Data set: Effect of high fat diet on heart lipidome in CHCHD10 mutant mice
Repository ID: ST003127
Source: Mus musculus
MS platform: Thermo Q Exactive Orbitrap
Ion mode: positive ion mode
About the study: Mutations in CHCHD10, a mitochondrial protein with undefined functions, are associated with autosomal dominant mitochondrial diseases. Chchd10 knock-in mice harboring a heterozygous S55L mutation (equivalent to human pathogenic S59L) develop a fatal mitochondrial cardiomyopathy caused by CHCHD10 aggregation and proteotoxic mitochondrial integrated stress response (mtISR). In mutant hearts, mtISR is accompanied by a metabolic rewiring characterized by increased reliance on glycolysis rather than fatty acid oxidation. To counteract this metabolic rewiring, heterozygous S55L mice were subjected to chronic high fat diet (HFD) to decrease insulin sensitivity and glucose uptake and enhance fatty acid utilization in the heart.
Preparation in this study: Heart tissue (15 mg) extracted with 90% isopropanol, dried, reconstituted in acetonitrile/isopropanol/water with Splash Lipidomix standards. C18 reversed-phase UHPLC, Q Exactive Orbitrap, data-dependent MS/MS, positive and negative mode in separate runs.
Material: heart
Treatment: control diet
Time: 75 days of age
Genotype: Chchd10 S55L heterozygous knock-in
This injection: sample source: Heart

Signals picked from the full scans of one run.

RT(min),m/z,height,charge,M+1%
2.03,585.2875,7.5e5,-,-
2.03,608.3845,6.5e5,1,32
2.03,629.3139,4.9e5,1,36
2.04,476.3059,1.4e6,1,20
2.04,520.3321,1.2e6,1,21
2.04,453.2089,1.2e6,1,20
2.04,268.1035,1.2e6,1,15
2.04,497.2352,9.9e5,1,29
2.04,345.0774,2.4e5,-,-
2.06,432.2801,1.6e6,1,20
2.06,409.1828,1.5e6,1,21
2.06,365.1567,1.5e6,1,14
2.06,443.0817,1.3e6,-,-
2.06,388.2534,1.3e6,1,17
2.06,427.1077,3.7e5,-,-
2.06,371.2269,3.5e5,-,-
2.06,309.0481,2.5e5,-,-
2.06,327.2008,2.5e5,-,-
2.06,415.2532,2.0e5,-,-
2.08,344.2273,1.0e6,-,-
2.08,321.1304,9.0e5,1,11
2.08,300.2011,6.3e5,1,10
2.08,277.1043,5.7e5,-,-
2.08,260.1853,3.9e5,-,-
2.08,283.1746,3.2e5,-,-
2.10,304.2114,1.7e6,1,17
2.10,298.0964,5.8e5,1,15
2.10,311.0395,2.1e5,-,-
2.12,361.1387,4.6e5,-,-
2.14,544.3323,2.8e5,1,26
2.14,588.3578,2.0e5,1,24
2.16,317.0926,2.8e5,1,7
2.16,500.3060,2.5e5,1,33
2.18,359.1031,9.2e5,1,16
2.18,646.3999,4.8e5,1,34
2.18,690.4258,3.4e5,-,-
2.18,623.3029,2.3e5,1,30
2.20,602.3740,6.9e5,1,31
2.22,558.3478,8.5e5,1,26
2.22,514.3218,8.0e5,1,26
